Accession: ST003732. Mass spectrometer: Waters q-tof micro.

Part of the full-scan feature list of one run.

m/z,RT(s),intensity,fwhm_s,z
906.851,423,3.5e3,1,-
770.635,423,6.3e3,4,1
600.568,423,1.8e3,3,-
780.712,423,1.7e3,1,-
885.684,423,1.6e3,4,-
753.669,423,1.6e3,5,-
714.651,423,1.4e3,4,-
717.601,423,5.0e3,4,1
787.610,423,3.1e3,5,-
579.589,423,2.0e3,2,-
1058.832,423,1.6e3,1,-
766.688,424,9.6e3,4,1
779.687,424,7.0e3,4,1
907.845,424,1.9e3,3,-
734.573,424,3.3e3,2,1
578.587,424,3.1e3,3,-
795.646,424,2.6e3,7,-
713.649,424,4.8e3,4,-
721.507,424,3.5e3,28,-
906.841,424,1.6e3,2,-
714.668,424,1.4e3,2,-
733.575,424,5.6e3,4,1
790.691,424,4.6e3,2,1
874.745,424,2.0e3,2,-
741.688,424,1.8e3,2,-
666.676,424,1.8e3,3,-
1056.837,425,9.2e3,4,1
811.621,425,4.1e3,6,-
787.595,425,1.6e3,2,-
967.820,425,3.8e3,2,1
858.693,426,4.3e3,3,1
833.686,426,8.4e3,1,1
158.965,426,1.6e3,2,-
893.739,426,1.6e3,2,-
880.761,426,1.4e3,2,-
833.680,427,6.7e3,1,1
914.757,427,5.4e3,3,1
877.719,427,3.3e3,2,-
891.733,427,3.3e3,2,-
167.071,427,2.7e3,2,-
886.670,427,1.7e3,2,-
878.734,427,6.7e3,3,1
940.774,427,6.1e3,3,1
967.799,427,2.0e3,2,1
859.690,427,1.6e3,3,-
892.739,427,2.9e3,4,-
1028.805,428,4.2e3,2,1
831.721,428,1.6e3,6,-
953.784,428,1.3e3,3,-
716.638,428,2.3e3,3,1
837.640,428,1.9e3,5,-
722.509,428,1.7e3,11,-
902.655,428,1.5e3,2,-
660.665,428,5.3e3,2,1
966.788,428,2.1e3,4,-
887.658,428,2.5e3,2,-
736.728,428,2.0e3,2,-
992.806,428,1.8e3,3,-
942.799,428,1.5e3,1,-
195.123,428,1.4e3,5,-
700.659,428,6.4e3,3,1
678.675,428,4.9e3,3,1
1018.819,429,1.6e3,5,1
1004.814,429,2.1e3,2,-
796.653,429,1.9e3,2,-
1082.851,429,1.8e3,5,1
785.601,429,1.7e3,2,-
845.670,429,2.4e3,2,1
861.638,429,2.4e3,2,1
866.723,429,2.4e3,3,1
791.693,429,2.3e3,5,-
451.276,429,1.5e3,1,-
840.708,429,2.5e3,3,1
902.643,429,1.6e3,3,-
832.700,430,3.3e3,1,-
915.762,430,2.6e3,3,1
449.274,430,1.7e3,2,-
995.331,430,3.0e3,2,1
889.745,430,3.0e3,2,-
994.331,430,2.6e3,2,-
845.660,430,1.6e3,2,-
886.768,431,2.1e3,2,-
858.728,431,1.5e3,3,-
959.783,431,1.4e3,3,-
369.351,432,2.8e3,3,-
631.479,432,1.5e3,2,-
919.770,432,1.3e3,3,-
936.784,432,2.4e3,2,1
884.740,432,2.0e3,3,-
191.180,432,2.0e3,2,-
237.113,432,4.7e3,2,1
846.687,432,1.7e3,3,-
925.620,432,1.4e3,2,-
919.754,432,1.4e3,2,-
979.803,432,1.3e3,3,-
575.504,433,7.3e3,4,1
547.474,433,5.9e3,5,1
778.691,433,3.5e3,5,1
573.487,433,3.0e3,4,1
790.560,433,3.0e3,13,-
603.441,433,2.7e3,3,1
203.180,433,2.5e3,4,-
509.363,433,2.1e3,2,1
441.300,433,2.0e3,2,1
601.526,433,1.9e3,2,1
535.375,433,1.9e3,3,1
667.617,433,1.7e3,3,1
671.504,433,1.7e3,2,1
231.211,433,1.7e3,4,-
327.303,433,1.6e3,2,-
271.243,433,1.6e3,2,-
925.609,433,1.6e3,2,1
831.664,433,1.4e3,2,-
1030.820,433,3.7e3,4,1
263.129,433,2.5e3,3,-
713.547,433,2.2e3,2,1
217.196,433,2.1e3,3,-
109.102,433,1.9e3,3,-
251.127,433,1.8e3,2,1
399.251,433,1.8e3,2,-
577.422,433,1.8e3,2,-
847.677,433,1.7e3,4,-
739.567,433,1.6e3,1,-
205.196,433,1.5e3,2,-
523.379,433,1.5e3,2,-
783.644,433,1.5e3,6,-
327.307,433,1.4e3,3,-
455.315,433,1.4e3,2,1
781.618,433,2.9e3,2,1
753.678,433,2.7e3,4,1
177.165,433,2.7e3,3,-
163.149,433,2.3e3,3,-
467.316,433,2.2e3,2,-
645.489,433,1.5e3,2,-
714.560,433,1.5e3,2,-
259.242,433,1.4e3,3,-
395.367,433,1.4e3,2,-
373.238,433,1.4e3,2,-
149.133,433,3.0e3,4,-
331.190,433,1.3e3,3,-
726.660,434,5.3e3,3,1
821.662,434,2.3e3,3,1
757.628,434,2.1e3,4,-
816.707,434,4.8e3,5,1
752.677,434,4.4e3,4,-
175.149,434,1.6e3,4,-
731.627,434,1.5e3,1,1
860.740,434,2.0e3,1,-
135.118,434,1.8e3,4,-
601.517,434,1.7e3,4,-
147.117,434,1.7e3,3,-
856.727,434,1.4e3,1,-
663.454,434,7.4e3,4,1
589.495,434,2.5e3,3,-
257.227,434,1.9e3,3,-
1156.002,435,6.8e3,2,1
338.342,435,4.0e3,23,-
584.541,435,3.0e3,2,1
161.133,435,2.7e3,3,-
1056.837,435,2.7e3,3,1
159.117,435,1.5e3,3,-
1004.804,435,8.2e3,3,1
680.689,435,5.4e3,3,1
702.676,435,3.1e3,2,-
1151.041,435,2.2e3,2,-
285.257,435,1.8e3,3,-
779.682,436,1.5e3,3,-
708.513,436,1.9e3,4,-
576.504,436,1.5e3,3,-
951.757,437,2.8e3,3,1
864.665,437,2.3e3,4,-
883.755,437,1.8e3,1,1
869.744,437,3.5e3,9,-
847.680,437,3.4e3,3,-
977.770,437,2.5e3,2,-
158.964,437,1.4e3,7,-
708.500,437,1.4e3,2,-
842.723,437,4.9e3,5,1
950.750,437,3.9e3,5,-
890.744,437,3.9e3,2,1
873.709,437,2.2e3,1,-
724.700,437,1.6e3,1,-
890.753,437,3.5e3,3,1
791.565,437,1.5e3,13,-
983.555,437,1.4e3,3,1
848.683,438,1.9e3,4,-
1028.793,438,1.4e3,3,1
868.740,438,4.3e3,10,-
918.761,438,1.4e3,2,-
750.696,438,1.9e3,3,-
871.762,438,1.6e3,3,1
985.552,438,1.4e3,2,-
978.789,438,2.8e3,3,1
896.756,438,1.6e3,6,-
816.708,439,4.8e3,3,-
729.638,439,1.6e3,5,-
837.642,439,2.2e3,2,1
821.672,439,2.2e3,2,1
724.675,439,2.0e3,2,-
1054.816,439,1.4e3,4,-
